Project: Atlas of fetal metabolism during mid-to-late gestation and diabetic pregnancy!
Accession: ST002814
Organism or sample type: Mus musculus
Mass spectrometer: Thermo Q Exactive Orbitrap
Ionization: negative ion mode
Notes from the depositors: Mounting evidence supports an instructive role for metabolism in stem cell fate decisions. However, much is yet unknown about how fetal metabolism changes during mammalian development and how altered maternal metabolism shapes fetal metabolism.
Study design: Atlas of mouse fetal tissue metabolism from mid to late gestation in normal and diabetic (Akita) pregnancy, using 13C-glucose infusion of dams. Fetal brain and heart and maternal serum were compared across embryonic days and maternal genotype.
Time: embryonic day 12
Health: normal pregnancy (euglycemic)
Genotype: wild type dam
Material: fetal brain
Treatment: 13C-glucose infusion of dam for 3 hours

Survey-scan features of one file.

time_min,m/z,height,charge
16.95,75.0074,2.3e5,-
16.95,182.9553,8.1e4,-
16.95,354.8778,7.3e4,-
16.95,336.8673,3.8e4,-
16.95,152.9823,1.9e4,-
16.95,142.9618,1.8e4,-
16.95,292.9157,1.6e4,-
17.07,172.9691,2.3e5,-
17.07,254.9185,1.6e5,-
17.07,299.8627,1.2e4,-
17.12,160.9086,1.6e4,-
17.12,498.8261,1.5e4,-
17.18,156.9070,4.5e4,-
17.18,254.9305,1.6e4,-
17.24,158.9075,1.4e4,-
17.30,184.9852,2.2e4,-
17.30,138.9815,1.5e4,-
17.35,276.9007,2.6e4,-
17.35,94.9691,2.0e4,-
17.35,234.9317,1.6e4,-
17.41,183.0278,9.5e4,-
17.41,182.9367,8.9e4,-
17.41,184.9329,2.9e4,-
17.41,95.0036,2.1e4,-
17.41,320.8901,1.7e4,-
17.41,194.9635,1.3e4,-
17.47,194.9513,1.1e5,-
17.47,180.9570,8.4e4,1
17.47,290.0287,3.6e4,-
17.47,182.9791,2.4e4,-
17.47,94.9690,2.1e4,-
17.47,206.9365,1.7e4,-
17.47,192.9749,1.2e4,-
17.52,294.9109,5.1e4,-
17.52,300.9035,1.4e4,-
17.52,344.8519,1.2e4,-
17.52,247.9301,1.2e4,-
17.58,520.8081,1.9e4,-
17.64,222.9142,9.8e4,-
17.64,376.8596,5.2e4,-
17.64,288.8947,2.3e4,-
17.64,272.0182,2.2e4,-
17.64,442.8302,1.7e4,-
17.64,290.8875,1.3e4,-
17.70,246.9292,9.2e4,-
17.70,182.8970,8.9e4,-
17.70,234.9441,4.4e4,-
17.70,342.8721,2.7e4,-
17.70,316.8924,2.5e4,-
17.70,183.0257,2.4e4,-
17.70,248.9269,1.5e4,-
17.70,316.0440,1.3e4,-
17.76,244.9051,8.2e4,-
17.76,146.9646,2.8e4,-
17.76,460.8417,2.6e4,-
17.76,323.8735,2.0e4,-
17.76,106.0396,1.7e4,-
17.76,109.0393,1.2e4,-
17.81,312.9011,5.3e4,-
17.81,312.0105,5.1e4,-
17.81,262.9073,4.0e4,-
17.81,224.9148,3.6e4,-
17.81,300.9159,3.6e4,-
17.81,426.8540,2.8e4,-
17.81,306.8967,2.7e4,-
17.81,288.8861,2.6e4,-
17.81,260.9229,2.0e4,-
17.81,382.8641,1.8e4,-
17.81,157.0605,1.4e4,-
17.81,286.9218,1.4e4,-
17.81,332.8727,1.4e4,-
17.81,548.7943,1.3e4,-
17.87,182.8990,6.7e4,-
17.87,328.8782,6.4e4,-
17.87,394.8491,4.7e4,-
17.87,377.9820,3.7e4,-
17.87,434.8413,3.5e4,-
17.87,368.8673,3.2e4,-
17.87,418.8650,3.2e4,-
17.87,448.8359,3.0e4,-
17.87,482.8245,3.0e4,-
17.87,352.8932,2.9e4,-
17.87,318.8874,2.8e4,-
17.87,264.9077,2.8e4,-
17.87,429.8364,2.7e4,-
17.87,335.8821,2.6e4,-
17.87,370.8718,2.4e4,-
17.87,378.8725,2.4e4,-
17.87,330.8797,2.1e4,-
17.87,239.9288,1.8e4,-
17.87,454.8375,1.8e4,-
17.87,343.8692,1.4e4,-
17.93,182.9342,7.2e4,-
17.93,291.8946,6.9e4,-
17.93,332.9000,5.8e4,-
17.93,344.8760,5.8e4,-
17.93,303.9016,5.2e4,-
17.93,311.8902,4.6e4,-
17.93,250.9199,4.6e4,-
17.93,306.9209,3.8e4,-
